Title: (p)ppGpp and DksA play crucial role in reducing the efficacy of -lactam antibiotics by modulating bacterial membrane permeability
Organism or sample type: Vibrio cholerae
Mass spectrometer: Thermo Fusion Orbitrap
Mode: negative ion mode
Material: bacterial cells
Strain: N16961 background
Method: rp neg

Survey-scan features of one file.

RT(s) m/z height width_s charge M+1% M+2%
549 436.987 3.0e4 52 - - -
549 258.981 2.9e4 34 - - -
549 433.048 2.5e4 46 - - -
549 293.003 1.7e4 43 - - -
549 415.057 1.3e4 27 - - -
551 365.004 3.0e4 62 - - -
551 445.011 2.4e4 68 - - -
551 313.008 1.9e4 16 - - -
551 372.974 1.7e4 28 - - -
552 393.016 2.7e4 43 - - -
552 310.993 2.1e4 29 - - -
552 398.990 2.0e4 48 - - -
552 130.983 1.7e4 192 - - -
552 381.036 1.2e4 36 - - -
554 449.023 3.5e4 53 - - -
554 296.978 2.8e4 12 - - -
554 379.020 1.7e4 46 - - -
554 559.041 1.2e4 21 - - -
554 583.023 1.0e4 25 - - -
556 357.015 2.7e4 34 - - -
556 425.023 1.9e4 36 - - -
556 330.982 1.6e4 30 - - -
556 465.054 1.5e4 29 - - -
558 382.995 3.8e4 55 - - -
558 479.034 2.3e4 46 - - -
558 511.040 1.7e4 32 - - -
558 299.012 1.6e4 41 - - -
558 413.042 1.2e4 36 - - -
559 317.003 3.3e4 45 - - -
559 497.024 2.9e4 55 - - -
559 367.000 2.6e4 43 - - -
559 345.015 2.0e4 25 - - -
559 349.009 1.9e4 36 - - -
559 577.031 1.8e4 77 - - -
559 308.978 1.5e4 9 - - -
559 483.028 1.4e4 16 - - -
559 527.035 1.3e4 46 - - -
559 449.043 1.2e4 18 - - -
561 417.017 3.6e4 55 - - -
561 515.014 3.6e4 57 - - -
561 468.993 3.5e4 57 - - -
561 547.021 3.4e4 55 - - -
561 533.042 3.3e4 41 - - -
561 400.985 3.3e4 45 - - -
561 397.010 3.2e4 48 - - -
561 411.007 3.2e4 48 - - -
561 394.994 3.1e4 43 - - -
561 421.011 2.8e4 64 - - -
561 483.045 2.7e4 46 - - -
561 529.030 2.7e4 50 - - -
561 481.029 2.7e4 48 - - -
561 463.002 2.6e4 71 - - -
561 429.017 2.6e4 57 - - -
561 443.013 2.4e4 48 - - -
561 431.032 2.4e4 46 - - -
561 477.017 2.3e4 70 - - -
561 613.012 2.1e4 73 - - -
561 312.992 1.8e4 30 - - -
561 368.999 1.8e4 7 - - -
561 543.046 1.7e4 34 - - -
561 454.978 1.7e4 23 - - -
561 369.015 1.6e4 27 - - -
561 375.026 1.5e4 30 - - -
561 391.020 1.5e4 21 - - -
561 497.061 1.5e4 16 - - -
561 280.986 1.4e4 11 - - -
561 607.022 1.3e4 9 - - -
561 491.034 1.1e4 18 - - -
563 499.020 3.8e4 50 - - -
563 415.001 3.8e4 50 - - -
563 290.987 3.2e4 52 - - -
563 356.996 3.2e4 27 - - -
563 471.008 3.0e4 55 - - -
563 377.004 2.8e4 43 - - -
563 401.021 2.6e4 32 - - -
563 363.006 2.6e4 32 - - -
563 453.018 2.4e4 59 - - -
563 409.011 2.4e4 39 - - -
563 424.986 2.3e4 52 - - -
563 561.036 2.2e4 52 - - -
563 401.003 2.2e4 30 - - -
563 381.015 2.0e4 37 - - -
563 448.987 1.9e4 45 - - -
563 411.026 1.9e4 43 - - -
563 509.023 1.8e4 68 - - -
563 435.027 1.7e4 50 - - -
563 457.029 1.7e4 37 - - -
563 94.995 1.7e4 66 - - -
563 298.976 1.5e4 9 - - -
563 336.989 1.5e4 18 - - -
563 416.981 1.4e4 32 - - -
563 383.031 1.4e4 14 - - -
563 474.008 1.2e4 23 - - -
565 364.985 2.7e4 18 - - -
565 332.979 2.4e4 7 - - -
565 362.988 2.2e4 48 - - -
565 461.023 1.9e4 52 - - -
565 406.976 1.9e4 34 - - -
567 344.979 2.5e4 12 - - -
568 438.983 2.2e4 57 - - -
568 467.033 1.8e4 48 - - -
568 441.016 1.6e4 36 - - -
570 464.998 3.7e4 48 - - -
570 368.979 2.6e4 45 - - -
570 330.999 2.5e4 23 - - -
570 480.992 2.2e4 64 - - -
570 131.944 1.6e4 59 - - -
570 421.028 1.5e4 14 - - -
572 447.007 3.8e4 55 - - -
572 533.005 3.8e4 57 - - -
572 583.002 3.6e4 46 - - -
572 380.996 3.2e4 23 - - -
572 518.990 3.2e4 54 - - -
572 428.997 3.2e4 45 - - -
572 579.027 3.1e4 50 - - -
572 439.001 2.9e4 66 - - -
572 511.020 2.7e4 50 - - -
572 427.001 2.6e4 48 - - -
572 547.057 2.2e4 37 - - -
572 407.014 1.9e4 53 - - -
572 413.022 1.9e4 23 - - -
572 463.039 1.8e4 46 - - -
572 527.051 1.4e4 18 - - -
574 432.992 3.8e4 50 - - -
574 419.012 3.3e4 34 - - -
574 450.263 3.2e4 20 - - -
574 475.019 3.1e4 37 - - -
574 479.014 2.8e4 50 - - -
574 384.990 2.6e4 41 - - -
574 392.981 2.6e4 32 - - -
574 387.006 2.5e4 37 - - -
574 485.024 2.5e4 53 - - -
574 515.051 2.2e4 37 - - -
574 160.842 1.6e4 7 - - -
574 418.976 1.4e4 25 - - -
575 531.026 3.4e4 52 - - -
575 565.048 3.1e4 45 - - -
575 352.984 3.1e4 45 - - -
575 486.984 2.6e4 52 - - -
575 513.035 2.5e4 45 - - -
575 439.019 2.4e4 37 - - -
575 643.039 2.0e4 43 - - -
575 395.013 2.0e4 62 - - -
575 517.030 1.9e4 46 - - -
575 530.989 1.9e4 61 - - -
575 433.028 1.8e4 20 - - -
575 620.023 1.7e4 16 - - -
575 579.064 1.5e4 39 - - -
575 610.996 1.2e4 37 - - -
577 449.150 3.2e4 11 - - -
577 497.004 3.2e4 54 - - -
577 488.998 3.2e4 50 - - -
577 399.006 3.2e4 39 - - -
577 503.014 2.8e4 55 - - -
577 431.012 2.8e4 37 - - -
577 404.997 2.7e4 37 - - -
577 348.990 2.6e4 14 - - -
577 444.992 2.6e4 45 - - -
577 451.019 2.6e4 37 - - -
577 476.998 2.5e4 50 - - -
577 597.054 2.3e4 45 - - -
577 645.018 2.1e4 59 - - -
577 491.014 2.1e4 50 - - -
577 320.978 2.0e4 7 - - -
577 493.029 1.7e4 46 - - -
577 473.023 1.7e4 23 - - -
577 498.984 1.6e4 52 - - -
577 627.028 1.5e4 66 - - -
579 597.018 3.7e4 48 - - -
579 508.986 3.4e4 48 - - -
579 413.003 2.8e4 37 - - -
579 711.027 2.3e4 41 - - -
579 412.985 2.3e4 45 - - -
579 595.022 2.1e4 75 - - -
579 476.980 2.1e4 45 - - -
579 521.023 2.0e4 32 - - -
579 474.982 1.6e4 46 - - -
581 416.997 3.7e4 41 - - -
581 665.042 3.6e4 34 - - -
581 615.045 3.5e4 39 - - -
581 647.015 3.3e4 43 - - -
581 414.982 3.3e4 16 - - -
581 461.004 3.0e4 39 - - -
581 679.021 2.8e4 34 - - -
581 558.983 2.7e4 39 - - -
581 478.995 2.6e4 48 - - -
581 577.011 2.6e4 52 - - -
581 661.030 2.5e4 39 - - -
581 425.004 2.4e4 53 - - -
581 611.033 2.4e4 45 - - -
581 627.045 2.3e4 34 - - -
581 589.029 2.0e4 41 - - -
581 697.012 2.0e4 45 - - -
581 541.030 1.6e4 48 - - -
581 673.031 1.6e4 27 - - -
581 644.999 1.6e4 41 - - -
581 677.006 1.6e4 39 - - -
581 489.035 1.5e4 27 - - -
581 729.018 1.5e4 39 - - -
581 495.045 1.4e4 25 - - -
